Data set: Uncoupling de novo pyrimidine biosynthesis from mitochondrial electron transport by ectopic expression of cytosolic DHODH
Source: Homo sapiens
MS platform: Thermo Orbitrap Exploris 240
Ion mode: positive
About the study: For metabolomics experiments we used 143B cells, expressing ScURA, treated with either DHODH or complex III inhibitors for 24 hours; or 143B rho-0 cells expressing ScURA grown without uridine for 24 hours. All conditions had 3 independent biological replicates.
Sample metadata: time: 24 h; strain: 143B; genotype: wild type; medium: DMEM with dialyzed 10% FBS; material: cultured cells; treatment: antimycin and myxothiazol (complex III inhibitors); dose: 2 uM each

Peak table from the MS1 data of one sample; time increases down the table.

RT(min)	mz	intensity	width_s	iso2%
9.28	580.950	9.9e4	11	-
9.28	127.001	9.0e4	12	-
9.28	196.126	8.7e4	325	-
9.30	776.878	1.6e5	7	-
9.30	643.927	1.1e5	11	-
9.30	710.508	1.1e5	28	-
9.30	545.961	9.8e4	19	-
9.30	842.453	9.0e4	27	-
9.30	897.144	8.6e4	21	-
9.30	212.101	8.0e4	19	-
9.31	397.165	1.0e6	22	6
9.31	484.277	5.2e5	11	-
9.31	828.090	2.2e5	17	-
9.31	205.155	1.6e5	11	-
9.31	348.070	1.2e5	13	-
9.33	247.094	1.7e5	14	-
9.33	803.992	1.6e5	11	-
9.33	306.181	1.4e5	81	-
9.33	828.591	9.9e4	25	-
9.35	177.053	4.0e5	6	-
9.35	684.047	2.5e5	12	-
9.35	178.048	2.0e5	11	-
9.35	177.057	1.5e5	6	-
9.35	177.045	1.4e5	14	-
9.35	857.171	1.3e5	9	-
9.35	225.196	1.1e5	46	-
9.35	184.181	7.6e4	242	-
9.36	116.034	7.0e5	14	-
9.36	222.108	5.1e5	19	11
9.36	206.152	4.8e5	15	-
9.36	706.014	1.8e5	12	-
9.36	507.978	1.0e5	6	-
9.36	105.074	1.0e5	48	-
9.36	191.111	9.3e4	85	-
9.38	88.039	1.1e6	14	-
9.38	353.094	7.2e5	9	-
9.38	131.045	2.8e5	12	-
9.39	744.083	3.6e5	10	-
9.39	375.076	3.2e5	8	-
9.39	303.048	2.4e5	13	-
9.39	489.018	1.3e5	8	-
9.39	819.970	1.2e5	12	-
9.39	657.235	1.0e5	19	-
9.39	551.967	8.1e4	29	-
9.39	166.086	7.7e4	90	-
9.41	397.058	2.3e5	9	-
9.41	215.006	1.7e5	9	-
9.41	134.048	1.1e5	15	-
9.41	586.995	9.2e4	7	-
9.41	343.040	7.6e4	6	-
9.42	226.180	1.6e5	126	-
9.42	333.058	1.3e5	10	-
9.42	374.997	1.2e5	8	-
9.42	768.033	1.2e5	10	-
9.42	156.027	9.0e4	8	-
9.42	495.035	8.5e4	6	-
9.44	265.112	1.0e6	33	-
9.44	104.107	8.5e5	25	-
9.44	437.080	6.5e5	6	-
9.44	207.005	1.9e5	9	-
9.44	459.062	1.5e5	6	-
9.44	777.727	8.0e4	18	-
9.45	283.019	1.1e6	8	-
9.45	225.016	4.8e5	9	-
9.45	221.014	4.5e5	12	-
9.45	261.037	3.9e5	8	-
9.45	278.064	2.2e5	8	-
9.45	127.039	1.9e5	8	-
9.45	318.991	1.5e5	13	-
9.45	365.105	7.9e4	41	-
9.47	243.026	3.6e5	9	-
9.47	306.095	1.3e5	7	-
9.47	274.092	1.3e5	23	-
9.47	521.067	1.3e5	7	-
9.47	481.044	8.9e4	7	-
9.47	543.049	8.7e4	6	-
9.48	299.085	1.2e5	8	-
9.48	98.984	9.9e4	9	-
9.50	442.147	4.0e5	11	-
9.50	402.978	8.3e4	7	-
9.50	464.129	7.8e4	8	-
9.52	194.085	1.3e6	6	-
9.52	350.156	2.0e5	7	-
9.52	327.080	1.3e5	9	-
9.53	305.098	3.4e5	9	-
9.53	212.099	1.6e5	3	-
9.56	284.053	3.0e5	10	-
9.56	382.030	2.0e5	9	-
9.56	396.140	1.2e5	9	-
9.58	404.012	1.4e5	9	-
9.58	212.090	8.4e4	11	-
9.58	330.073	8.0e4	50	-
9.59	208.982	9.7e4	10	-
9.61	240.925	1.3e5	12	-
9.61	187.000	9.9e4	10	-
9.61	723.865	9.0e4	10	-
9.61	380.858	8.4e4	25	-
9.61	430.862	7.6e4	10	-
9.63	340.081	1.3e5	9	-
9.66	755.140	7.5e4	19	-
9.67	635.141	2.8e5	12	-
9.67	780.066	1.7e5	8	-
9.67	767.057	1.2e5	10	91
9.67	68.129	8.4e4	10	-
9.69	307.083	1.9e5	11	-
9.69	691.061	1.4e5	14	58
9.69	659.979	1.2e5	18	-
9.69	673.070	8.7e4	11	-
9.69	777.572	8.0e4	8	-
9.69	275.935	7.6e4	26	-
9.69	777.495	7.5e4	15	-
9.70	669.079	1.2e6	11	42
9.70	744.498	3.2e5	23	-
9.70	779.975	2.1e5	24	-
9.70	659.671	1.2e5	23	-
9.72	618.199	1.1e5	19	-
9.74	819.048	2.2e5	26	-
9.74	309.166	8.8e4	12	-
9.75	714.727	9.7e5	48	-
9.75	234.077	2.7e5	124	-
9.75	857.170	1.6e5	17	-
9.75	259.092	1.1e5	7	-
9.75	715.311	9.4e4	5	-
9.75	659.594	8.8e4	20	-
9.77	714.476	5.9e5	27	-
9.77	779.428	4.5e5	41	-
9.77	590.090	1.8e5	9	-
9.77	745.136	1.7e5	16	-
9.77	819.349	1.5e5	24	-
9.77	355.019	1.5e5	9	-
9.77	621.444	1.0e5	19	-
9.77	203.007	9.1e4	28	-
9.78	857.370	1.9e5	23	-
9.80	142.948	2.7e5	25	-
9.81	203.150	6.2e5	11	-
9.81	715.061	2.6e5	34	-
9.81	779.883	2.5e5	31	-
9.81	164.930	1.1e5	14	-
9.81	375.224	9.4e4	12	-
9.83	779.701	4.8e5	50	-
9.83	744.680	4.7e5	36	-
9.83	819.248	2.3e5	22	-
9.83	188.115	1.9e5	10	-
9.85	744.589	4.0e5	25	-
9.85	744.954	3.1e5	33	-
9.85	857.270	2.2e5	17	-
9.85	857.571	1.6e5	24	-
9.85	857.671	1.5e5	15	-
9.85	285.069	1.4e5	8	-
9.85	777.728	9.8e4	14	-
9.86	779.610	5.3e5	45	-
9.86	744.863	5.1e5	14	-
9.86	779.519	4.9e5	49	-
9.86	714.977	4.4e5	50	-
9.86	263.087	3.6e5	9	-
9.86	245.077	1.4e5	9	-
9.86	233.655	9.8e4	20	-
9.88	249.072	8.0e5	9	-
9.88	248.076	7.4e5	9	10
9.88	744.771	4.9e5	25	-
9.88	779.792	4.0e5	40	-
9.88	745.045	2.7e5	20	-
9.88	293.134	1.7e5	8	-
9.88	715.228	1.2e5	16	-
9.88	819.449	9.8e4	24	-
9.89	714.810	8.7e5	39	-
9.89	271.054	2.9e5	9	-
9.89	262.897	1.2e5	9	-
9.89	659.902	1.2e5	17	-
9.89	845.370	8.5e4	10	-
9.91	818.947	2.2e5	25	-
9.91	715.144	2.0e5	27	-
9.91	364.203	1.2e5	13	-
9.91	819.549	8.6e4	18	-
9.92	714.643	1.1e6	46	-
9.92	835.151	1.7e5	9	-
9.92	775.212	1.4e5	11	-
9.92	682.707	1.0e5	11	-
9.92	857.771	9.5e4	31	-
9.92	777.496	7.7e4	22	-
9.94	714.560	8.2e5	55	-
9.94	739.886	7.5e4	7	-
9.96	484.976	6.0e5	9	-
9.96	506.958	3.5e5	10	-
9.96	142.939	3.3e5	15	-
9.96	819.148	2.4e5	14	-
9.96	262.888	2.3e5	13	-
9.96	418.963	1.2e5	9	-
9.96	704.889	1.2e5	60	-
9.96	528.940	9.6e4	13	-
9.97	502.002	6.7e5	11	-
9.97	299.014	5.8e5	10	-
9.97	277.032	2.5e5	10	-
9.97	818.847	1.5e5	14	-
9.97	322.090	1.1e5	8	-
9.97	474.991	8.1e4	7	-
9.99	259.021	9.1e5	9	-
9.99	714.894	6.6e5	41	-
9.99	775.354	2.2e5	16	-
9.99	137.983	1.2e5	8	-
9.99	294.058	9.1e4	7	-
9.99	218.975	8.4e4	12	-
9.99	739.636	7.6e4	4	-
9.99	252.977	7.5e4	7	-
10.00	775.569	2.1e5	24	-
10.00	835.228	1.4e5	11	-
10.00	318.903	9.6e4	19	-
10.00	257.932	8.9e4	8	-
10.00	712.007	8.3e4	7	-
10.02	224.164	3.2e5	391	-
10.03	444.032	8.2e5	16	-
10.03	775.498	2.3e5	20	-
10.03	466.014	1.8e5	15	-
10.03	724.065	9.7e4	32	-
10.06	387.957	1.2e5	12	-
10.06	262.897	1.1e5	11	-
10.06	164.920	9.7e4	20	-
10.06	835.305	7.6e4	22	-
10.08	714.392	2.1e5	34	-
10.08	215.016	2.0e5	9	-
10.08	291.976	1.9e5	15	-
10.08	775.784	1.0e5	15	-
10.08	290.978	9.6e4	12	-
10.08	212.102	9.0e4	39	-
10.10	289.980	4.8e5	13	-
10.10	769.152	3.0e5	40	-
10.10	723.731	2.3e5	14	-
10.10	331.007	1.2e5	12	-
10.11	834.920	1.5e5	24	-
10.11	236.998	1.4e5	9	-
10.11	739.511	8.6e4	9	-
10.13	362.985	2.8e5	15	-
10.13	775.426	2.8e5	5	-
10.13	243.026	1.8e5	12	-
10.13	678.624	1.4e5	7	-
10.13	285.200	1.2e5	63	-
10.14	779.246	1.6e5	34	-
10.14	218.984	1.1e5	32	-
10.14	739.887	8.1e4	4	-
10.16	370.253	3.6e5	13	-
10.16	240.143	1.2e5	64	-
10.16	768.878	9.0e4	32	-
10.16	225.016	8.7e4	12	-
10.17	834.996	2.1e5	5	-
10.17	835.074	2.0e5	17	-
10.17	845.765	1.1e5	21	-
10.17	845.226	8.8e4	12	-
10.17	384.967	8.3e4	10	-
10.19	185.128	8.0e5	14	-
10.19	606.085	5.1e5	9	-
10.19	341.003	3.3e5	17	-
10.19	705.474	1.8e5	30	-
10.19	723.998	1.8e5	11	-
10.19	628.067	1.3e5	9	-
10.19	715.228	1.0e5	21	-
10.19	203.007	8.6e4	32	-
10.21	483.992	3.4e5	11	-
10.21	618.199	1.2e5	13	-
10.21	835.228	1.2e5	9	-
10.21	857.070	1.0e5	10	-
10.21	505.974	8.8e4	10	-
10.22	704.973	2.4e5	22	-
10.22	789.012	2.3e5	13	-
10.22	842.286	1.2e5	8	-
10.22	841.451	7.6e4	15	-
10.24	769.334	3.3e5	23	-
10.24	769.061	3.0e5	45	-
10.24	857.470	2.2e5	15	-
10.24	834.765	1.4e5	11	-
10.24	834.843	1.4e5	12	-
10.24	882.735	9.4e4	15	-
10.24	833.210	8.8e4	7	-
10.25	189.160	1.1e6	10	-
10.25	775.282	2.3e5	6	-
10.25	845.155	1.9e5	8	-
10.25	845.298	1.5e5	20	-
10.25	739.761	1.3e5	36	-
10.25	776.955	1.3e5	13	-
10.25	882.664	1.1e5	6	-
10.25	371.014	9.1e4	10	-
10.27	705.223	5.0e5	44	-
10.27	723.798	2.5e5	8	-
10.27	789.079	1.5e5	10	-
10.27	739.824	1.2e5	13	-
10.27	769.607	1.0e5	19	-
10.27	788.678	8.3e4	4	-
10.27	845.012	7.8e4	7	-
10.28	357.250	2.7e5	14	-
10.28	768.969	2.5e5	11	-
10.28	723.664	2.4e5	7	-
10.28	723.597	1.6e5	6	-
10.28	659.748	1.6e5	9	-
10.28	788.811	1.5e5	18	-
10.28	788.879	1.4e5	17	-
10.28	833.353	1.0e5	10	-
10.30	148.060	4.8e5	10	-
10.30	779.337	3.4e5	8	-
10.30	705.056	3.4e5	33	-
10.30	288.083	2.6e5	9	-
10.30	723.865	2.3e5	8	-
10.30	845.865	1.8e5	6	-
10.30	179.128	1.4e5	13	-
10.30	775.641	1.3e5	8	-
10.30	442.017	8.0e4	8	-
10.31	611.179	8.0e5	7	-
10.31	344.049	4.8e5	10	-
10.31	350.057	3.4e5	12	-
10.31	409.157	3.0e5	9	-
10.31	504.039	1.9e5	10	-
10.31	539.163	1.6e5	10	-
10.31	655.143	1.5e5	8	-
10.31	739.636	1.4e5	47	-
10.31	817.085	8.4e4	6	-
10.31	70.351	8.4e4	6	-
10.31	857.770	7.9e4	16	-
10.33	284.197	6.7e5	107	-
10.33	705.140	4.0e5	48	-
10.33	769.425	2.1e5	27	-
10.33	739.699	1.7e5	23	-
10.33	307.090	1.6e5	9	-
10.33	289.067	1.6e5	9	-
10.33	448.024	1.0e5	12	-
10.35	448.034	4.1e5	10	-
10.35	845.227	1.6e5	10	-
10.35	788.744	1.6e5	18	-
10.35	678.624	1.4e5	13	-
10.35	845.442	1.2e5	15	-
10.35	526.021	1.2e5	12	-
10.35	651.053	1.1e5	17	-
10.35	428.276	1.1e5	276	-
10.35	714.309	1.0e5	7	-
10.35	470.016	9.3e4	10	-
10.35	137.067	8.8e4	10	-
10.36	769.243	3.8e5	13	-
10.36	434.985	1.9e5	11	-
10.36	213.639	1.0e5	12	-
10.38	705.390	2.9e5	28	-
10.39	846.066	1.5e5	37	-
10.39	424.102	1.4e5	9	-
10.39	846.168	1.2e5	27	-
10.39	438.183	9.3e4	7	-
10.39	777.418	8.8e4	13	-
10.39	306.075	7.5e4	51	-
10.41	243.158	3.8e5	16	-
10.41	845.966	1.4e5	22	-
10.41	834.843	1.3e5	8	-
10.41	846.266	8.7e4	19	-
10.41	775.712	8.5e4	9	-
10.42	262.907	1.5e5	14	-
10.42	882.736	1.2e5	14	-
10.42	236.957	8.0e4	10	-
10.44	723.998	1.4e5	7	-
10.44	833.067	9.0e4	10	-
10.47	659.825	1.4e5	21	-
10.47	882.664	1.3e5	7	-
10.47	845.011	8.6e4	9	-
10.49	146.165	3.2e5	8	-
10.49	842.203	1.3e5	22	-
10.49	739.824	9.9e4	14	-
10.49	298.186	9.6e4	56	-
10.49	833.137	8.3e4	12	-
10.50	817.134	1.2e5	11	-
10.52	344.185	3.6e5	8	-
10.52	155.079	2.2e5	8	-
10.52	331.043	1.8e5	10	-
10.52	177.061	1.6e5	10	-
10.52	275.038	1.5e5	8	-
10.52	373.015	8.9e4	7	-
10.52	845.866	7.7e4	14	-
10.53	70.065	3.7e5	11	-
10.53	769.516	1.8e5	36	-
10.53	835.151	9.2e4	16	-
10.53	659.671	8.1e4	11	-
10.55	857.940	1.4e5	9	-
10.55	240.143	1.1e5	81	-
10.55	833.209	1.1e5	6	-
10.55	344.086	7.8e4	10	-
10.56	713.132	1.7e5	9	-
10.56	705.557	1.6e5	21	-
10.56	659.748	8.1e4	7	-
10.58	656.088	2.8e5	8	-
10.58	788.945	2.4e5	5	-
10.60	845.083	1.2e5	39	-
10.60	678.072	1.1e5	9	-
10.60	777.110	1.1e5	7	-
10.60	739.887	8.9e4	22	-
10.61	882.950	1.2e5	15	-
10.61	882.592	9.5e4	33	-
10.63	598.068	1.2e6	10	5
10.63	405.010	6.4e5	11	-
10.63	603.024	4.1e5	12	-
10.63	581.042	1.9e5	11	-
10.63	882.808	1.5e5	15	-
10.63	845.370	1.4e5	12	-
10.63	817.087	9.7e4	12	-
10.64	545.980	1.0e6	13	-
10.64	561.944	2.4e5	13	-
10.64	545.968	2.3e5	14	-
10.64	422.036	1.6e5	11	-
10.64	562.994	1.4e5	13	-
